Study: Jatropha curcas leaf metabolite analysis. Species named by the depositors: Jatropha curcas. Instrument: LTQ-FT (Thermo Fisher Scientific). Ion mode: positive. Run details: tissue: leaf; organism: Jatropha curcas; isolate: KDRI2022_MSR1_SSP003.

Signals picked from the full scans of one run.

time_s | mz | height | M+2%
2110 | 236.184 | 2.0e4 | -
2110 | 304.641 | 1.1e4 | -
2110 | 266.233 | 5.9e3 | -
2114 | 818.968 | 4.9e3 | -
2115 | 304.634 | 1.1e4 | -
2115 | 570.325 | 9.2e3 | -
2115 | 822.410 | 8.6e3 | -
2115 | 309.004 | 7.7e3 | -
2115 | 815.993 | 7.5e3 | -
2115 | 302.138 | 6.6e3 | -
2115 | 405.447 | 5.9e3 | -
2115 | 816.943 | 5.5e3 | -
2115 | 553.927 | 4.8e3 | -
2115 | 820.980 | 4.8e3 | -
2115 | 997.427 | 3.6e3 | -
2115 | 812.948 | 3.3e3 | -
2117 | 304.641 | 1.2e4 | -
2117 | 311.001 | 6.3e3 | -
2117 | 844.458 | 4.8e3 | -
2117 | 641.271 | 4.0e3 | -
2117 | 582.326 | 3.7e3 | -
2117 | 452.249 | 3.4e3 | -
2118 | 539.599 | 3.7e3 | -
2120 | 307.994 | 1.7e4 | -
2120 | 381.036 | 1.1e4 | -
2120 | 565.322 | 8.3e3 | -
2120 | 405.458 | 8.0e3 | -
2120 | 996.423 | 7.4e3 | -
2120 | 452.241 | 6.6e3 | -
2120 | 540.928 | 3.5e3 | -
2121 | 311.995 | 2.0e4 | -
2121 | 405.208 | 8.4e3 | -
2121 | 381.026 | 3.0e3 | -
2123 | 305.142 | 6.7e3 | -
2123 | 541.282 | 6.5e3 | -
2123 | 298.189 | 4.2e3 | -
2123 | 1046.430 | 4.0e3 | -
2123 | 821.864 | 3.2e3 | -
2123 | 610.187 | 2.9e3 | -
2125 | 1014.433 | 9.7e3 | -
